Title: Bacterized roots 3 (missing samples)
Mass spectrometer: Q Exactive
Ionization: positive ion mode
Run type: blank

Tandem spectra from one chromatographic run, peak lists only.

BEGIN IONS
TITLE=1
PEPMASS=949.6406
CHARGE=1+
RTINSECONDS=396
75.0259 24
77.0414 27
79.0206 15
83.0851 11
91.0568 100
93.0360 47
95.0153 11
100.0572 7
105.0723 35
114.0727 11
116.0520 7
117.0721 9
119.0878 8
131.0882 6
133.1034 15
147.1189 78
161.1347 8
165.1296 6
170.1350 14
217.1974 10
231.2128 6
315.3035 6
485.1292 7
555.2084 8
723.3954 8
793.4684 5
863.5298 14
933.6122 20
END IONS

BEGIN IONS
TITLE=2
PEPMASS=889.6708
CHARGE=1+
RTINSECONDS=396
75.0258 31
77.0051 6
77.0415 19
79.0206 20
83.0855 16
91.0568 98
93.0360 63
95.0156 10
105.0724 33
114.0728 10
117.0727 9
119.0882 12
129.1087 6
133.1034 29
147.1189 100
161.1341 7
165.1299 8
170.1352 15
217.1967 26
231.2127 10
240.9449 9
254.9616 8
258.9564 8
272.9722 6
315.3064 13
385.3841 6
803.5668 8
873.6440 6
END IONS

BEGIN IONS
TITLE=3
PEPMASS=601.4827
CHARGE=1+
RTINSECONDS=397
188.8926 3
197.0103 15
198.8319 3
198.9894 14
202.2253 3
203.0361 4
213.0053 31
214.9843 40
229.0000 100
230.9800 9
231.0165 5
232.9951 18
247.0098 31
248.9893 10
267.0891 9
281.1028 12
283.0820 6
297.0994 5
326.3024 3
359.4235 3
510.3357 4
601.4802 73
END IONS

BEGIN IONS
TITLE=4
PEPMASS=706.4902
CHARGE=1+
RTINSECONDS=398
251.0448 1
307.1065 1
327.0760 13
383.1382 32
439.2001 58
495.2625 100
551.3245 44
607.3869 45
663.4485 28
END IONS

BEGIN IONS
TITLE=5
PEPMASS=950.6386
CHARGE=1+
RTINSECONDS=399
75.0256 27
77.0051 7
77.0413 28
79.0207 17
83.0851 18
91.0568 100
92.0558 6
93.0361 63
95.0153 16
100.0572 5
105.0722 40
114.0723 10
116.0517 8
117.0720 5
119.0880 9
131.0876 5
133.1032 14
147.1189 70
148.1219 9
161.1343 7
165.1298 5
170.1350 10
217.1964 11
231.2130 6
431.2596 5
634.1624 5
864.5326 10
934.6080 29
END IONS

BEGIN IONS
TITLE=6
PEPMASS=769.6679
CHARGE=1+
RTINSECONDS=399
108.9683 2
197.0104 13
198.9893 10
213.0052 26
214.9843 44
217.0002 3
223.7594 2
229.0001 100
230.9794 7
231.0152 3
232.9947 20
238.0009 4
244.0997 2
247.0102 29
248.9905 9
267.0887 5
277.3385 3
281.1023 3
297.0989 3
435.2737 4
449.2888 3
769.6688 89
END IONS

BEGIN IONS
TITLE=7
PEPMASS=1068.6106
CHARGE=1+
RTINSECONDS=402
147.1192 8
229.0006 7
433.2968 11
601.3648 6
601.4803 10
880.9777 6
1068.6099 100
END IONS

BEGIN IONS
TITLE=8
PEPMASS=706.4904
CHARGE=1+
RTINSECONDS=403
103.0569 2
327.0771 9
357.8501 3
383.1383 25
439.2000 61
495.2624 100
551.3243 55
601.9060 3
607.3872 66
663.4498 46
END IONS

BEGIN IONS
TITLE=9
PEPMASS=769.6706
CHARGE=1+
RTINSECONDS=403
97.0985 2
197.0096 16
198.9895 11
210.9894 3
213.0051 32
214.9844 43
228.9999 100
230.9795 6
231.0174 3
232.9950 26
236.0206 4
247.0101 30
248.9908 12
252.0146 6
267.0874 5
281.1035 6
291.2669 3
297.0971 2
305.2869 2
326.6945 2
404.3753 2
435.2745 5
449.2895 4
600.3264 3
769.6684 96
END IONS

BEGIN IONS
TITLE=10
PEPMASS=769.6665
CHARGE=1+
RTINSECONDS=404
86.9206 2
88.0173 2
91.8641 4
193.9638 2
197.0105 19
198.9893 13
204.8834 2
210.9891 3
213.0050 31
214.9842 44
217.0005 3
229.0000 100
230.9793 10
231.0159 6
232.9946 26
247.0107 35
248.9901 9
252.0169 7
267.0885 4
281.1032 3
283.0844 3
435.2773 4
451.2712 3
769.6687 91
END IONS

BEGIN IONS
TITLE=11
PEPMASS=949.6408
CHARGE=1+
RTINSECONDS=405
75.0258 21
77.0414 27
79.0207 14
83.0852 11
91.0568 100
93.0361 59
95.0154 11
105.0724 39
114.0727 12
116.0519 6
117.0724 11
119.0881 11
128.0883 6
131.0878 6
133.1033 15
147.1190 80
161.1348 9
165.1292 8
170.1348 15
217.1969 9
231.2125 6
315.3055 9
316.9434 6
485.1305 7
555.2097 10
723.3934 10
863.5297 10
933.6121 26
END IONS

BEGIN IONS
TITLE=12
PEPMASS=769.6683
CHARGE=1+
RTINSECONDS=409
109.0143 2
141.9836 2
165.8071 2
197.0099 21
198.9897 8
210.9882 3
213.0050 32
214.9841 46
216.9995 3
229.0000 100
230.9795 9
231.0163 3
232.9950 25
236.0213 4
237.9997 2
247.0106 34
248.9897 11
252.0158 5
259.8332 2
267.0869 3
281.1036 5
282.1563 3
283.0842 3
435.2745 3
769.6681 91
END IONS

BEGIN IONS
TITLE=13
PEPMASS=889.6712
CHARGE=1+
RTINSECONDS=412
75.0258 23
77.0414 22
79.0206 15
83.0852 12
91.0568 100
91.8700 7
93.0361 49
95.0156 9
105.0723 29
114.0726 11
117.0723 12
119.0882 7
129.1086 6
131.0881 6
133.1034 25
147.1191 88
161.1346 7
165.1293 8
170.1354 18
217.1965 22
231.2128 9
240.2128 6
240.9452 6
254.9615 6
315.3064 14
325.0387 6
385.3840 7
873.6404 6
END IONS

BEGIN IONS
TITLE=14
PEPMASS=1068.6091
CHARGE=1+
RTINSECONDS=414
83.8909 5
409.1704 5
433.2948 13
601.4824 13
971.3980 6
1068.6108 100
END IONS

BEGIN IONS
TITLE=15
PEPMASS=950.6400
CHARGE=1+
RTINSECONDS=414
75.0259 18
77.0415 23
79.0207 14
83.0853 11
91.0568 100
93.0361 48
95.0154 13
100.0570 6
105.0724 30
114.0726 10
117.0719 9
119.0879 13
133.1034 17
147.1190 60
148.1214 5
161.1341 9
170.1349 11
217.1976 9
231.2128 6
301.2910 5
433.2971 5
485.1316 6
556.2094 6
724.3957 7
735.3369 5
793.0789 5
864.5217 9
934.6108 20
END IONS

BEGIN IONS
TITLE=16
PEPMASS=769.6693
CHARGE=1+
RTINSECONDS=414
144.9607 2
197.0101 17
198.9900 10
210.9883 2
213.0057 26
214.9845 35
229.0000 100
230.9788 10
231.0165 3
232.9951 24
247.0106 32
247.0348 3
248.9899 5
252.0168 5
267.0880 4
281.1044 4
283.0833 3
435.2746 6
449.2869 2
687.4364 2
769.6683 91
END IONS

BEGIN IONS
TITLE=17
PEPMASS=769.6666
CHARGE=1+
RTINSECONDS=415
112.9160 2
179.8418 2
197.0105 16
198.9898 11
213.0052 33
214.9845 36
229.0000 100
230.9790 9
232.9942 23
247.0105 27
248.9888 10
252.0160 4
265.2909 3
267.0868 5
281.1052 3
299.0761 3
435.2743 4
449.2907 4
453.0610 2
513.1779 2
550.3932 2
693.8041 2
746.4557 2
769.6678 93
END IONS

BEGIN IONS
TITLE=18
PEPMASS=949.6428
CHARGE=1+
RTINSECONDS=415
75.0258 21
77.0415 22
79.0208 11
81.0002 5
83.0851 10
91.0567 100
93.0361 59
95.0154 12
103.0565 4
105.0722 36
114.0726 10
116.0520 6
117.0726 10
119.0879 8
133.1032 12
147.1190 72
161.1341 10
165.1288 5
170.1348 14
217.1975 13
315.3062 8
316.9440 6
485.1305 6
555.2095 8
695.3441 6
723.4006 6
863.5291 13
933.6074 18
END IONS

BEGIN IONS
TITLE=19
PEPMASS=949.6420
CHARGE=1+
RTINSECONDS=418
75.0258 24
77.0051 6
77.0415 27
79.0207 11
83.0851 13
87.0619 7
91.0568 100
93.0361 51
95.0154 18
105.0724 34
114.0727 9
116.0517 8
117.0721 7
119.0879 12
131.0875 5
133.1033 12
147.1189 68
161.1348 7
165.1291 6
170.1349 9
217.1965 8
231.2121 7
315.3066 5
485.1300 7
555.2054 10
723.3995 7
863.5212 10
933.6181 17
END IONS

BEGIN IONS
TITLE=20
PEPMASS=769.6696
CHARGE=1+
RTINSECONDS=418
133.1240 2
139.8583 2
197.0101 17
198.9903 12
210.9881 3
213.0051 32
214.9843 45
215.0044 3
216.9992 3
229.0000 100
230.9789 12
231.0148 4
232.9950 21
238.0003 4
247.0103 37
248.9896 7
252.0150 5
267.0872 3
281.1042 6
283.0832 3
297.0981 2
435.2750 3
449.2906 4
661.5568 2
769.6682 91
END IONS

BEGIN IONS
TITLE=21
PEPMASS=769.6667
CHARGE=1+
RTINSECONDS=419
155.1630 2
196.9413 2
197.0101 17
198.9892 9
213.0051 36
214.9844 43
217.0007 4
223.0255 3
229.0000 100
230.9792 6
231.0161 5
232.9948 26
238.0005 4
247.0102 29
248.9902 10
252.0163 6
267.0893 3
281.1035 4
283.0828 2
435.2755 3
748.6224 3
769.6691 71
END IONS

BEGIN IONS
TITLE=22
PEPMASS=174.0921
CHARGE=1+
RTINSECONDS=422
91.0288 1
91.0535 1
92.0363 30
93.0441 1
94.0518 1
96.0315 1
105.0439 1
106.0519 5
107.0472 3
110.0467 1
111.0546 5
120.0542 1
121.0626 1
132.0547 6
133.0626 58
134.0707 3
147.0667 1
147.0777 6
148.9762 2
150.0654 1
150.9244 1
150.9743 13
159.0657 1
162.0665 1
165.0073 2
167.0547 1
174.0889 100
END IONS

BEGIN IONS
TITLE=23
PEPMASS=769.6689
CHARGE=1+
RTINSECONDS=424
197.0103 18
198.9891 11
213.0049 30
214.9843 43
215.2599 2
216.9998 3
229.0000 91
230.9795 7
231.0146 3
232.9944 24
247.0104 30
248.9892 11
252.0147 4
267.0876 3
281.1027 4
283.0825 4
297.0999 2
309.9485 2
435.2744 4
436.2725 2
449.2886 4
737.1469 2
769.6682 100
END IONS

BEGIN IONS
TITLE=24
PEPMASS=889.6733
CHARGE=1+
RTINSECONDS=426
75.0259 24
77.0414 25
79.0207 16
83.0853 13
85.1006 5
91.0568 93
93.0360 51
95.0152 15
100.0570 5
105.0724 32
114.0725 11
116.0522 6
117.0723 10
119.0877 10
131.0874 6
133.1034 21
147.1189 100
161.1347 10
165.1291 8
170.1348 18
217.1971 23
231.2128 10
240.9443 5
254.9597 8
301.2905 6
315.3060 17
385.3838 9
873.6310 6
END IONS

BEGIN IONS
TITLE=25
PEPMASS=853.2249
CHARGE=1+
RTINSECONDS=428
91.0567 21
92.0560 3
93.0535 3
167.0543 3
225.0408 2
285.0062 3
286.0067 3
287.0044 6
288.0057 4
299.0598 5
300.0613 3
301.0568 8
302.0582 3
355.0681 4
356.0682 6
357.0655 12
358.0660 8
359.0243 2
359.0639 5
360.0270 3
361.0240 6
362.0252 5
372.1006 3
373.0955 3
374.0954 3
432.0834 3
433.0844 2
853.2210 100
END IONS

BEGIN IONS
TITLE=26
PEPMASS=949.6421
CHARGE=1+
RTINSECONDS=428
75.0258 16
77.0415 28
79.0208 13
83.0851 9
85.1009 5
91.0568 100
93.0361 41
95.0153 8
100.0570 5
103.0565 4
105.0724 35
114.0726 10
116.0517 8
117.0726 5
119.0881 8
133.1035 13
147.1190 76
161.1348 5
165.1297 7
170.1347 10
217.1972 10
302.9281 5
315.3062 7
485.1281 8
555.2071 6
723.3940 7
863.5287 12
933.6082 20
END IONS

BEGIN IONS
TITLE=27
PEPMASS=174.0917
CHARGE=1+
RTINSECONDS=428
80.0364 1
87.0547 1
92.0363 38
93.0442 1
94.0522 1
95.0471 1
96.0313 1
106.0519 8
107.0473 2
108.0551 1
110.0466 1
111.0547 6
120.0549 1
121.0627 1
123.9634 1
132.0547 5
133.0625 60
134.0702 3
147.0780 7
148.9762 2
148.9882 1
150.0654 1
150.9240 1
150.9742 13
159.0660 1
162.0647 1
165.0073 2
174.0889 100
END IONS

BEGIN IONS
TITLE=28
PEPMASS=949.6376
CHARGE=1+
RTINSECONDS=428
75.0257 24
77.0414 22
79.0205 15
83.0852 12
91.0568 100
93.0361 54
95.0152 13
100.0573 6
105.0723 33
107.0519 5
114.0727 14
116.0518 7
117.0721 8
119.0880 11
128.0883 5
131.0876 5
133.1033 15
147.1188 68
161.1346 8
165.1298 8
170.1355 13
217.1972 9
315.3061 11
485.1309 9
555.2035 8
723.3914 9
863.5273 8
933.6065 24
END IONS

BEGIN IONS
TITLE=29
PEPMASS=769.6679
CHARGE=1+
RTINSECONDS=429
76.8953 2
92.0462 2
118.0715 2
138.0520 2
197.0106 16
198.9897 11
213.0051 35
214.9843 41
217.0006 5
223.0260 2
229.0000 100
230.9795 9
231.0158 5
232.9948 20
238.0008 3
247.0104 33
248.9889 8
252.0170 3
267.0879 3
281.1050 4
283.0843 5
299.0786 3
317.0839 2
435.2747 4
449.2935 3
769.6685 86
END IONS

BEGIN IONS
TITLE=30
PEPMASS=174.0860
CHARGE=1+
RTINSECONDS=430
92.0363 37
93.0439 1
94.0517 1
96.0311 1
106.0518 5
107.0472 2
110.0467 1
111.0545 5
121.0624 1
123.9807 1
132.0448 1
132.0546 5
133.0625 55
134.0704 2
136.0496 1
146.9979 1
147.0664 1
147.0779 7
148.9762 2
150.0653 1
150.9241 1
150.9743 14
159.0649 1
162.0663 1
165.0076 3
165.0521 1
167.0540 1
174.0889 100
END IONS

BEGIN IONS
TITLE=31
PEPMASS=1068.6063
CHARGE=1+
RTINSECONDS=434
134.8210 5
254.9592 5
263.1479 5
299.9706 6
433.2953 16
449.4861 6
501.5580 5
535.8795 5
601.4831 18
718.6168 6
1068.6084 100
END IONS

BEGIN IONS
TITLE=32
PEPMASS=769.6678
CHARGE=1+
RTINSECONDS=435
91.8691 4
112.0968 2
197.0105 17
198.9886 11
213.0051 28
214.9843 41
229.0001 100
230.9793 8
231.0149 6
232.9946 23
238.0000 3
247.0102 28
248.9900 8
252.0158 7
255.0856 2
267.0870 3
281.1034 4
297.0970 2
435.2725 2
449.2932 5
451.2706 3
459.5252 2
470.7399 2
691.2342 3
769.6683 74
END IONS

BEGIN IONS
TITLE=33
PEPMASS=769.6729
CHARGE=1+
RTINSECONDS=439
114.1460 2
194.8286 2
197.0103 15
198.9899 9
210.9887 2
213.0051 27
214.9844 40
217.0003 3
222.8793 2
229.0000 100
230.9791 9
232.9949 27
238.0000 5
247.0104 33
248.9906 8
252.0163 6
267.0878 3
281.1042 3
283.0828 5
297.0974 3
305.3644 2
435.2762 4
669.5386 2
769.6692 86
END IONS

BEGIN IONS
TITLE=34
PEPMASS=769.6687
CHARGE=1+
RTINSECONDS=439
133.8578 3
136.9532 2
197.0105 21
198.9892 12
210.9921 2
213.0050 29
214.9845 45
217.0001 3
228.9999 100
230.9793 9
231.0155 5
232.9949 25
238.2225 2
247.0105 35
248.9898 9
252.0161 7
267.0883 5
281.1048 5
283.0818 3
435.2770 4
497.9899 3
724.0910 3
769.6685 95
END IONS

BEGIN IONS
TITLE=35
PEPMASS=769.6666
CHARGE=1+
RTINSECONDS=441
197.0101 19
198.9896 14
210.9892 3
213.0050 28
214.9845 44
217.0006 2
223.0259 2
229.0000 100
230.9798 8
232.9950 24
236.0220 3
238.0003 2
247.0106 32
248.9908 9
252.0164 6
281.1037 2
297.0971 3
299.9637 2
329.9483 2
435.2748 6
451.2709 3
508.4641 3
550.7489 2
681.8141 2
761.9779 2
769.6694 81
END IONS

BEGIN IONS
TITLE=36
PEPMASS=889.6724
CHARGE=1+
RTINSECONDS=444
75.0258 25
77.0414 24
79.0207 14
83.0852 18
91.0569 94
93.0360 47
95.0154 11
97.1003 5
105.0724 29
114.0729 11
115.0929 5
116.0523 7
117.0724 10
119.0881 7
129.1085 10
133.1034 28
147.1190 100
161.1350 8
165.1296 5
170.1349 13
217.1967 19
231.2122 13
254.9620 7
258.9562 7
315.3049 14
385.3836 8
803.5629 5
873.6505 7
END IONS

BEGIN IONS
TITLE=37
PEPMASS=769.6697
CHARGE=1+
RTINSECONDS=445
197.0098 18
198.9896 10
210.9899 3
213.0052 29
214.9843 43
223.0260 3
229.0000 98
230.9786 10
232.9947 25
237.9985 3
247.0101 36
248.9896 9
252.0157 7
267.0878 6
281.1049 3
283.0827 3
297.0980 2
402.0024 2
435.2752 4
449.2889 2
451.2677 4
465.2769 2
516.0788 2
722.2675 2
769.6684 100
END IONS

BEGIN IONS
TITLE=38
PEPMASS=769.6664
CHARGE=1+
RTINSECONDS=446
98.1338 2
197.0107 18
198.9893 12
213.0054 26
214.9846 38
217.0002 3
229.0002 100
230.9795 8
232.9949 23
238.0009 3
247.0105 34
248.9905 12
252.0157 5
257.7233 2
267.0888 5
281.1042 2
283.0837 3
296.8911 2
297.0970 3
333.3604 2
367.3807 2
435.2744 3
449.2961 2
496.7302 3
608.1434 2
612.6805 2
650.2889 2
769.6693 88
END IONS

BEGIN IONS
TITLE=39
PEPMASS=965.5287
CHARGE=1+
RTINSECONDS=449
91.0571 9
147.1195 14
214.9851 7
229.0007 16
267.0881 7
290.0990 7
381.9451 5
408.7776 5
433.2990 8
435.8262 6
601.4836 15
649.8641 6
965.5367 100
END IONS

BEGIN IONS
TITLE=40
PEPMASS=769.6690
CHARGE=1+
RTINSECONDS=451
97.8756 2
185.8388 2
197.0104 19
198.9892 10
200.9692 2
213.0050 25
214.9846 41
216.9993 2
229.0000 100
230.9789 9
231.0159 3
232.9952 20
236.0217 3
247.0105 33
248.9893 11
252.0158 5
281.1044 4
285.8485 2
435.2735 4
449.2877 3
769.6680 86
END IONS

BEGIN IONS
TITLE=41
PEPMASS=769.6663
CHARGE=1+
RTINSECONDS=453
91.0295 2
178.1176 2
192.9782 2
197.0101 16
198.9897 12
210.9900 2
213.0050 28
214.9639 3
214.9845 47
223.0264 3
229.0000 100
230.9790 9
231.0154 3
232.9949 21
238.0004 3
247.0105 30
248.9902 9
252.0163 3
267.0876 3
281.1040 4
283.0834 3
297.0966 2
299.0767 3
435.2759 3
449.2916 4
467.5717 2
769.6681 92
END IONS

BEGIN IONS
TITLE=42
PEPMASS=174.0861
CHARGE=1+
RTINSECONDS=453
90.9761 1
92.0363 36
93.0442 1
94.0519 1
95.0473 1
96.0313 2
106.0518 7
107.0471 2
108.0550 1
110.0468 1
111.0545 6
121.0624 1
132.0546 5
133.0625 59
134.0701 2
136.0489 1
146.0955 1
146.9969 1
147.0662 1
147.0780 5
148.9759 1
150.0655 1
150.9244 1
150.9742 10
159.0656 1
165.0073 3
165.0518 1
174.0889 100
END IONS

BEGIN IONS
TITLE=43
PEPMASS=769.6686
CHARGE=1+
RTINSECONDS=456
133.1328 2
197.0099 21
198.9892 14
213.0050 34
214.9843 38
217.0016 2
223.0253 3
229.0000 100
230.9790 9
231.0151 5
232.9947 24
247.0105 35
248.9894 10
252.0161 4
255.1549 2
267.0884 4
281.1057 4
435.2764 5
449.2899 5
766.7542 2
769.6689 100
END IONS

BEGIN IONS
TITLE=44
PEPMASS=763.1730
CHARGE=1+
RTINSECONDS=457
91.0565 10
93.0537 3
149.0434 2
167.0549 8
168.0546 4
169.0523 4
225.0421 2
226.0410 3
227.0378 2
239.0928 3
240.0934 2
241.0912 4
299.0601 7
300.0600 8
301.0572 15
302.0585 8
303.0555 5
339.3500 2
346.9742 2
348.9717 2
359.0250 2
360.0247 3
361.0225 4
362.0244 5
363.0201 3
418.0294 2
763.1714 100
END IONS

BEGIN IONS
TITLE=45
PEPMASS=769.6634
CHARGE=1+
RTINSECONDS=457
158.1984 2
192.9790 2
196.9770 2
197.0106 15
198.9894 13
213.0049 33
214.9843 42
216.9993 2
228.9999 100
230.9792 8
231.0155 4
232.9948 26
247.0102 28
248.9893 11
252.0159 3
267.0882 4
281.1038 6
283.0832 3
299.0782 2
311.0674 2
401.4761 2
435.2751 5
436.6895 2
449.2901 5
769.6677 93
END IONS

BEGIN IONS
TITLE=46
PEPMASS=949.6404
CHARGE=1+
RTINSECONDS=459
75.0257 21
77.0415 25
79.0206 14
83.0851 16
91.0568 100
93.0361 45
95.0152 16
100.0574 5
105.0723 37
114.0726 11
116.0516 6
117.0722 11
119.0878 8
128.0883 5
129.1081 5
133.1036 15
147.1191 76
161.1349 9
165.1294 5
170.1348 14
217.1968 10
231.2125 8
485.1336 8
555.2095 5
723.3961 5
770.6688 5
863.5256 14
933.6143 23
END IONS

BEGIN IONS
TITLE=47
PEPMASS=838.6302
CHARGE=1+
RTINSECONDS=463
80.9474 2
90.9760 29
103.9970 1
124.9365 5
158.9630 45
167.9785 16
176.9902 2
185.9888 4
216.9215 2
226.0210 2
226.9500 100
294.9372 5
297.9743 2
310.2461 1
323.1936 8
362.9237 18
430.9108 13
437.2033 10
455.4754 2
459.1830 6
498.8992 3
502.2287 8
780.3060 2
780.4499 60
838.6310 81
END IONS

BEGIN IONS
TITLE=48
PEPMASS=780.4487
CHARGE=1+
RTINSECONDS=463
80.9476 1
90.9760 7
124.9366 16
142.9469 2
158.9630 5
167.9785 35
176.9911 6
182.9785 1
185.9890 12
198.9738 1
216.9217 1
224.0046 1
226.0199 3
226.9500 10
304.8932 1
323.1935 18
362.9260 1
437.2034 21
459.1850 15
480.2450 1
502.2268 15
737.4066 5
780.4493 100
END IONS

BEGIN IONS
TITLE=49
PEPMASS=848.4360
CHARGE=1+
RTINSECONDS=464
80.9473 1
90.9760 11
124.9368 8
142.9462 2
158.9630 9
167.9784 24
176.9909 4
185.9889 7
216.9215 3
226.0196 2
226.9500 21
323.1938 13
362.9232 3
430.9128 1
437.2032 18
459.1850 9
480.2435 2
502.2280 11
635.4537 4
737.4081 3
780.4496 100
END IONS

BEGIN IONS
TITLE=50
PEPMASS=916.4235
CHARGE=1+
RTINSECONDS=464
90.9761 7
124.9370 6
158.9635 8
167.9787 23
185.9887 5
226.9515 11
362.9245 6
436.4756 6
437.2027 18
502.2281 13
692.4733 6
780.4485 100
END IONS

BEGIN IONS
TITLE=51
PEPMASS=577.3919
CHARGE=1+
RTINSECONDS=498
240.9817 77
254.9613 100
254.9976 61
256.9769 38
257.0128 8
258.9931 11
264.7216 5
268.9766 47
270.9937 22
272.9715 22
273.0088 7
274.9875 25
289.0022 10
325.0753 56
327.0910 13
339.0538 15
339.0912 31
341.1064 8
355.0858 6
409.1697 52
411.1842 16
423.1827 11
425.2023 9
493.2628 25
495.2786 26
509.2936 8
520.6016 5
END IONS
